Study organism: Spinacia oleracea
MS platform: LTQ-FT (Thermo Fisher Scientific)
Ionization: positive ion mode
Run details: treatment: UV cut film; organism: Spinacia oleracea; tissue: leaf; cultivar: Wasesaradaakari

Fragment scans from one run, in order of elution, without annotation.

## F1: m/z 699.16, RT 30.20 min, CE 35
	260.06 ... 9%
	289.18 ... 2%
	299.07 ... 2%
	313.96 ... 5%
	331.08 ... 6%
	332.17 ... 4%
	334.93 ... 2%
	347.10 ... 100%
	353.08 ... 14%

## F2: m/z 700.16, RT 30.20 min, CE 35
	260.10 ... 10%
	261.18 ... 2%
	289.19 ... 2%
	299.18 ... 2%
	314.18 ... 4%
	331.07 ... 6%
	332.14 ... 5%
	335.01 ... 2%
	347.04 ... 100%
	348.07 ... 23%
	353.04 ... 14%
	354.12 ... 2%

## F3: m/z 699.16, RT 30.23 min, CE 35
	260.10 ... 10%
	289.09 ... 2%
	299.05 ... 2%
	314.05 ... 5%
	331.14 ... 6%
	332.10 ... 4%
	335.13 ... 2%
	347.06 ... 100%
	353.05 ... 13%

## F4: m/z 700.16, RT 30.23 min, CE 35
	260.08 ... 9%
	289.08 ... 2%
	299.15 ... 2%
	314.12 ... 5%
	331.04 ... 6%
	332.05 ... 5%
	335.06 ... 3%
	347.10 ... 100%
	348.13 ... 16%
	352.97 ... 14%

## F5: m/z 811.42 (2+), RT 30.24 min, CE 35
	666.05 ... 27%
	667.07 ... 3%
	680.02 ... 72%
	680.98 ... 10%
	722.27 ... 7%
	722.99 ... 14%
	727.73 ... 7%
	728.56 ... 3%
	736.53 ... 100%
	737.40 ... 17%
	788.05 ... 16%
	788.84 ... 4%
	793.10 ... 8%
	793.98 ... 4%
	994.36 ... 5%
	1065.34 ... 9%
	1066.33 ... 7%
	1164.42 ... 21%
	1165.45 ... 16%
	1166.39 ... 4%
	1221.49 ... 13%
	1222.55 ... 8%

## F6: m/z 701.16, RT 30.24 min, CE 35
	260.09 ... 11%
	261.09 ... 9%
	262.13 ... 5%
	271.12 ... 3%
	299.08 ... 2%
	300.07 ... 3%
	314.16 ... 4%
	315.16 ... 5%
	316.09 ... 3%
	317.14 ... 3%
	331.10 ... 6%
	332.12 ... 9%
	333.10 ... 6%
	334.15 ... 3%
	336.09 ... 3%
	337.08 ... 2%
	347.14 ... 100%
	348.14 ... 93%
	349.11 ... 70%
	353.02 ... 12%
	354.04 ... 15%
	355.08 ... 8%

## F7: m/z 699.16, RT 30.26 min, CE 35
	260.02 ... 9%
	289.06 ... 2%
	314.07 ... 5%
	331.04 ... 6%
	332.06 ... 4%
	335.09 ... 2%
	347.09 ... 100%
	353.08 ... 13%

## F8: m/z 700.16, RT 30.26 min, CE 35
	260.12 ... 10%
	261.12 ... 5%
	299.10 ... 2%
	314.06 ... 5%
	315.17 ... 2%
	331.14 ... 6%
	332.09 ... 7%
	334.97 ... 3%
	347.07 ... 100%
	348.11 ... 47%
	353.03 ... 15%
	354.01 ... 5%

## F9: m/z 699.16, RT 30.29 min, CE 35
	260.07 ... 9%
	314.04 ... 5%
	331.09 ... 6%
	332.17 ... 4%
	335.09 ... 2%
	347.13 ... 100%
	353.04 ... 13%

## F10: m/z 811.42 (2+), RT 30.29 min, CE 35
	657.72 ... 4%
	666.10 ... 21%
	667.04 ... 7%
	679.73 ... 25%
	680.46 ... 57%
	681.42 ... 4%
	722.64 ... 20%
	728.36 ... 5%
	736.67 ... 100%
	737.45 ... 17%
	788.21 ... 12%
	789.03 ... 5%
	793.51 ... 5%
	995.53 ... 4%
	1065.31 ... 7%
	1066.41 ... 7%
	1164.48 ... 12%
	1165.49 ... 18%
	1166.46 ... 6%
	1221.50 ... 10%
	1222.52 ... 10%
	1223.50 ... 4%

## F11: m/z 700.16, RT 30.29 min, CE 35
	260.06 ... 9%
	261.08 ... 2%
	314.07 ... 4%
	331.06 ... 7%
	332.03 ... 6%
	334.95 ... 3%
	347.11 ... 100%
	348.20 ... 24%
	352.98 ... 14%
	354.09 ... 3%

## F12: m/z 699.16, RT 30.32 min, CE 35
	260.06 ... 8%
	271.01 ... 2%
	299.17 ... 2%
	314.17 ... 4%
	317.05 ... 2%
	331.07 ... 7%
	332.11 ... 4%
	334.97 ... 2%
	347.12 ... 100%
	353.05 ... 12%

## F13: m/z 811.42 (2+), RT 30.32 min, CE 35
	308.14 ... 4%
	665.99 ... 34%
	666.88 ... 6%
	680.05 ... 100%
	681.00 ... 13%
	722.59 ... 24%
	723.46 ... 5%
	727.63 ... 9%
	736.31 ... 87%
	737.07 ... 73%
	787.79 ... 14%
	788.56 ... 16%
	793.05 ... 10%
	793.98 ... 8%
	994.36 ... 8%
	1065.38 ... 12%
	1066.39 ... 8%
	1164.39 ... 27%
	1165.44 ... 21%
	1166.47 ... 4%
	1221.48 ... 16%
	1222.51 ... 10%

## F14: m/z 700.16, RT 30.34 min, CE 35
	260.12 ... 10%
	261.15 ... 4%
	299.05 ... 3%
	314.18 ... 4%
	315.08 ... 3%
	331.11 ... 6%
	332.13 ... 7%
	334.99 ... 3%
	347.04 ... 100%
	348.09 ... 54%
	353.05 ... 15%
	354.05 ... 7%

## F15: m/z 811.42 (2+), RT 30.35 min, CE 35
	666.02 ... 25%
	666.87 ... 4%
	680.05 ... 69%
	680.93 ... 16%
	722.64 ... 21%
	723.52 ... 7%
	727.72 ... 7%
	736.64 ... 100%
	737.46 ... 21%
	788.05 ... 15%
	788.83 ... 6%
	793.72 ... 10%
	994.35 ... 6%
	995.44 ... 5%
	1065.41 ... 7%
	1066.40 ... 7%
	1164.39 ... 17%
	1165.47 ... 17%
	1166.49 ... 6%
	1221.52 ... 9%
	1222.50 ... 9%
	1223.46 ... 5%

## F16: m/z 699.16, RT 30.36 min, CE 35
	260.10 ... 10%
	289.17 ... 2%
	299.03 ... 2%
	314.09 ... 5%
	331.08 ... 7%
	332.10 ... 4%
	335.08 ... 2%
	347.08 ... 100%
	353.09 ... 13%

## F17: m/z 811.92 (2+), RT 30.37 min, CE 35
	666.26 ... 25%
	666.96 ... 12%
	680.15 ... 74%
	680.94 ... 38%
	722.74 ... 17%
	723.47 ... 12%
	728.04 ... 10%
	736.74 ... 100%
	737.35 ... 57%
	737.98 ... 16%
	788.30 ... 15%
	788.94 ... 13%
	794.01 ... 10%
	995.45 ... 7%
	1065.36 ... 7%
	1066.44 ... 11%
	1067.51 ... 6%
	1164.41 ... 9%
	1165.43 ... 24%
	1166.42 ... 14%
	1222.45 ... 17%
	1223.50 ... 10%

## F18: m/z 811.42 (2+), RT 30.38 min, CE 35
	439.15 ... 4%
	666.04 ... 30%
	666.91 ... 5%
	679.76 ... 43%
	680.44 ... 70%
	722.64 ... 24%
	723.40 ... 6%
	727.62 ... 10%
	736.25 ... 61%
	736.93 ... 100%
	788.11 ... 28%
	793.59 ... 9%
	994.37 ... 6%
	995.37 ... 5%
	1065.41 ... 12%
	1066.43 ... 10%
	1164.44 ... 28%
	1165.51 ... 24%
	1166.60 ... 7%
	1221.54 ... 15%
	1222.47 ... 14%
	1223.44 ... 4%

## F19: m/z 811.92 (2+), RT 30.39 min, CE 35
	666.14 ... 26%
	666.86 ... 14%
	680.17 ... 73%
	680.97 ... 43%
	723.02 ... 29%
	728.58 ... 7%
	736.76 ... 100%
	737.47 ... 85%
	788.56 ... 23%
	789.47 ... 6%
	793.61 ... 10%
	794.46 ... 6%
	995.38 ... 5%
	1065.28 ... 7%
	1066.42 ... 11%
	1067.38 ... 7%
	1164.57 ... 13%
	1165.51 ... 24%
	1166.48 ... 16%
	1221.62 ... 6%
	1222.56 ... 13%
	1223.54 ... 10%

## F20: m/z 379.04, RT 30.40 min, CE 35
	309.92 ... 100%
	310.94 ... 78%

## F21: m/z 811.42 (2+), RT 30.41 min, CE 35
	665.92 ... 11%
	666.64 ... 20%
	680.09 ... 63%
	680.88 ... 16%
	722.74 ... 18%
	723.39 ... 5%
	727.70 ... 5%
	736.67 ... 100%
	737.55 ... 24%
	788.17 ... 13%
	788.91 ... 5%
	793.07 ... 7%
	793.81 ... 8%
	994.34 ... 5%
	1065.47 ... 6%
	1066.49 ... 9%
	1164.49 ... 13%
	1165.49 ... 20%
	1166.55 ... 5%
	1221.40 ... 8%
	1222.47 ... 10%
	1223.46 ... 4%

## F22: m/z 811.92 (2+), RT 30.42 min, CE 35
	308.21 ... 5%
	665.94 ... 11%
	666.60 ... 22%
	667.43 ... 5%
	680.18 ... 78%
	680.93 ... 41%
	723.01 ... 27%
	723.94 ... 5%
	728.47 ... 7%
	736.72 ... 100%
	737.46 ... 74%
	788.32 ... 15%
	788.94 ... 15%
	794.06 ... 9%
	995.40 ... 6%
	1065.30 ... 5%
	1066.39 ... 11%
	1164.57 ... 14%
	1165.49 ... 25%
	1166.44 ... 12%
	1222.50 ... 16%
	1223.48 ... 9%

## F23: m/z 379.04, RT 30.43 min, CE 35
	310.00 ... 58%
	310.99 ... 100%

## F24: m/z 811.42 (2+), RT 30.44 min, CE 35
	308.26 ... 4%
	665.80 ... 13%
	666.49 ... 14%
	679.79 ... 37%
	680.53 ... 35%
	722.60 ... 19%
	723.46 ... 3%
	727.64 ... 6%
	736.53 ... 100%
	737.40 ... 17%
	788.05 ... 16%
	793.05 ... 7%
	793.91 ... 4%
	994.39 ... 4%
	995.42 ... 3%
	1065.39 ... 10%
	1066.41 ... 6%
	1164.44 ... 18%
	1165.45 ... 15%
	1166.49 ... 4%
	1221.49 ... 9%
	1222.55 ... 8%

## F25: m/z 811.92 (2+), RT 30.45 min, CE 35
	666.20 ... 18%
	666.96 ... 11%
	680.38 ... 74%
	681.42 ... 7%
	722.93 ... 16%
	723.83 ... 4%
	728.06 ... 8%
	736.95 ... 100%
	737.97 ... 8%
	788.52 ... 19%
	793.58 ... 7%
	794.33 ... 3%
	995.34 ... 4%
	1065.34 ... 3%
	1066.39 ... 8%
	1067.47 ... 3%
	1164.55 ... 10%
	1165.49 ... 17%
	1166.45 ... 8%
	1221.44 ... 4%
	1222.49 ... 9%
	1223.51 ... 6%

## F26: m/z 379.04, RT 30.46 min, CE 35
	310.00 ... 100%
	311.05 ... 64%

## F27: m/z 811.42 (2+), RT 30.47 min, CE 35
	308.22 ... 5%
	666.04 ... 32%
	666.88 ... 9%
	679.72 ... 48%
	680.42 ... 63%
	722.42 ... 17%
	723.11 ... 16%
	727.54 ... 6%
	736.28 ... 73%
	736.99 ... 100%
	788.08 ... 21%
	788.90 ... 5%
	793.08 ... 10%
	994.42 ... 7%
	995.44 ... 5%
	1065.40 ... 11%
	1066.43 ... 8%
	1164.44 ... 25%
	1165.45 ... 21%
	1166.42 ... 6%
	1221.47 ... 11%
	1222.50 ... 15%

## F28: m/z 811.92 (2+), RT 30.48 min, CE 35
	666.09 ... 22%
	666.96 ... 30%
	680.22 ... 69%
	681.02 ... 67%
	722.74 ... 16%
	723.48 ... 23%
	728.63 ... 10%
	736.72 ... 78%
	737.33 ... 100%
	738.04 ... 24%
	788.67 ... 25%
	793.70 ... 11%
	794.49 ... 9%
	995.43 ... 8%
	1065.34 ... 6%
	1066.38 ... 11%
	1067.41 ... 10%
	1164.44 ... 12%
	1165.46 ... 26%
	1166.44 ... 25%
	1222.51 ... 14%
	1223.49 ... 13%

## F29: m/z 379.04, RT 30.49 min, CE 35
	309.98 ... 47%
	310.95 ... 100%

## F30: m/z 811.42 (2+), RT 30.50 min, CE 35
	666.16 ... 26%
	666.90 ... 6%
	679.75 ... 35%
	680.44 ... 59%
	681.41 ... 5%
	722.72 ... 19%
	723.44 ... 9%
	727.73 ... 10%
	736.25 ... 45%
	736.96 ... 100%
	788.15 ... 18%
	793.07 ... 6%
	793.78 ... 5%
	994.36 ... 5%
	1065.34 ... 8%
	1066.54 ... 6%
	1164.44 ... 23%
	1165.45 ... 21%
	1166.48 ... 6%
	1221.44 ... 11%
	1222.47 ... 11%
	1223.43 ... 5%
